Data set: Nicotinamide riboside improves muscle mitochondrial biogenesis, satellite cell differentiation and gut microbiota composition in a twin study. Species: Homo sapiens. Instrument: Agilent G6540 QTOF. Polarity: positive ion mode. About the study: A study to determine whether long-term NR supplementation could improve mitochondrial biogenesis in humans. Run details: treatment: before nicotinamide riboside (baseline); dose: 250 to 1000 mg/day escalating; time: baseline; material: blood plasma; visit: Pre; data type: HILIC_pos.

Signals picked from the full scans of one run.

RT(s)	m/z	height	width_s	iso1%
718	267.170	4.4e2	6	-
718	184.142	4.3e2	6	-
719	408.331	5.4e2	9	-
719	197.128	4.2e2	10	-
719	74.096	4.2e2	5	-
719	181.169	7.9e2	3	-
719	498.403	5.4e2	15	-
719	153.102	4.5e2	10	-
720	242.219	7.0e2	15	-
720	528.429	5.3e2	4	-
720	152.118	5.2e2	12	-
720	746.566	4.6e2	3	-
720	466.373	4.6e2	27	-
720	230.174	4.5e2	7	-
720	152.103	4.3e2	4	-
720	197.080	4.1e2	3	-
720	453.342	4.7e2	4	-
720	244.263	4.4e2	11	-
721	199.131	1.1e3	6	-
721	309.299	7.9e2	12	-
721	440.379	6.6e2	2	-
721	125.071	4.7e2	9	-
721	716.549	3.8e2	22	-
721	258.222	3.8e2	5	-
722	211.143	5.7e2	6	-
722	223.217	5.6e2	12	-
722	172.096	6.7e2	4	-
722	542.427	4.3e2	8	-
723	216.195	8.0e2	4	-
723	547.398	6.8e2	6	-
723	496.339	6.1e2	18	-
723	209.157	5.0e2	4	-
723	143.154	4.8e2	10	-
723	437.370	4.4e2	24	-
724	243.136	8.4e2	20	-
724	283.176	7.3e2	12	-
724	347.315	7.3e2	33	-
724	454.373	5.4e2	24	-
724	672.530	4.8e2	6	-
724	171.101	3.7e2	9	-
725	252.204	4.6e2	4	-
725	142.087	4.4e2	4	-
725	319.288	5.9e2	9	-
725	225.122	4.8e2	7	-
725	452.354	4.6e2	8	-
726	429.338	5.8e2	9	-
726	676.679	4.7e2	26	-
726	123.055	4.0e2	5	-
727	240.196	6.3e2	10	-
727	128.107	5.7e2	14	-
727	110.060	5.2e2	9	-
727	242.151	5.0e2	6	-
727	272.223	4.1e2	4	-
727	298.047	5.9e2	4	-
727	210.159	4.9e2	6	-
727	508.544	4.9e2	12	-
728	155.117	5.2e2	12	-
728	746.560	4.8e2	17	-
728	469.396	8.4e2	5	-
728	251.186	4.6e2	4	-
728	456.355	4.3e2	6	-
728	272.186	4.1e2	8	-
728	225.197	3.9e2	4	-
728	170.154	3.8e2	16	-
729	243.134	8.8e2	17	-
729	163.130	4.5e2	5	-
730	277.199	8.2e2	43	-
730	406.205	6.0e2	9	-
730	572.459	4.0e2	6	-
730	300.201	5.8e2	23	-
730	166.123	4.5e2	5	-
730	185.127	4.5e2	11	-
730	211.143	4.5e2	12	-
731	396.357	6.4e2	38	-
731	127.086	5.6e2	15	-
731	167.117	4.9e2	23	-
731	208.169	4.7e2	12	-
731	346.133	4.5e2	9	-
731	147.091	4.1e2	8	-
731	230.174	4.1e2	6	-
731	313.329	6.4e2	9	-
731	206.193	4.8e2	6	-
731	300.225	4.8e2	12	-
731	306.278	4.5e2	10	-
731	529.413	3.8e2	4	-
732	227.154	1.1e3	6	-
732	364.306	7.9e2	8	-
732	366.319	4.1e2	18	-
732	359.095	3.7e2	6	-
733	462.320	6.3e2	9	-
733	153.100	4.5e2	12	-
733	378.325	1.0e3	10	-
733	396.331	3.9e2	17	-
734	440.376	7.0e2	7	-
734	235.132	5.6e2	11	-
734	202.181	4.4e2	5	-
734	160.085	3.8e2	5	-
734	257.222	9.9e2	10	-
734	167.154	4.8e2	35	-
734	358.368	4.0e2	7	-
735	256.177	6.3e2	13	-
735	152.117	5.9e2	17	-
735	272.222	4.9e2	6	-
735	223.180	4.6e2	8	-
736	256.172	5.3e2	9	-
736	379.328	4.7e2	4	-
736	508.545	4.4e2	4	-
736	226.122	6.5e2	2	-
737	111.055	4.9e2	32	-
737	283.281	3.7e2	7	-
738	185.164	6.0e2	23	-
738	498.403	5.5e2	9	-
738	311.186	5.2e2	12	-
738	225.122	4.4e2	5	-
738	394.314	3.8e2	6	-
738	378.330	7.7e2	3	-
738	224.127	4.8e2	4	-
738	572.460	4.1e2	9	-
738	209.158	4.0e2	5	-
738	169.090	3.8e2	6	-
739	352.323	5.5e2	11	-
739	243.207	8.5e2	45	-
739	92.933	5.7e2	23	-
739	563.466	3.8e2	9	-
739	343.294	3.7e2	4	-
740	242.222	9.1e2	18	-
740	239.081	7.6e2	4	-
740	213.139	7.3e2	7	-
740	74.096	4.3e2	4	-
740	277.196	4.1e2	3	-
740	182.137	4.1e2	5	-
740	703.535	3.8e2	10	-
741	223.988	6.2e2	8	-
741	155.118	4.5e2	6	-
741	298.252	4.2e2	5	-
741	306.281	4.0e2	4	-
741	161.071	4.0e2	15	-
741	288.252	3.9e2	10	-
741	224.176	3.8e2	6	-
742	193.143	7.3e2	32	-
742	428.381	5.6e2	4	-
742	538.538	8.4e2	37	-
742	306.276	4.6e2	6	-
742	113.070	4.5e2	4	-
742	462.316	3.8e2	5	-
743	131.081	4.6e2	6	-
743	711.209	4.1e2	49	-
744	209.166	7.7e2	15	-
744	484.388	4.4e2	4	-
744	98.059	3.8e2	3	-
744	426.365	4.1e2	7	-
745	279.160	6.2e2	14	-
745	125.071	4.6e2	6	-
745	272.255	3.9e2	5	-
745	243.136	8.1e2	7	-
745	408.332	5.0e2	11	-
746	208.170	7.1e2	7	-
746	112.039	6.0e2	6	-
746	528.428	5.0e2	5	-
747	542.439	4.5e2	4	-
747	226.122	3.9e2	6	-
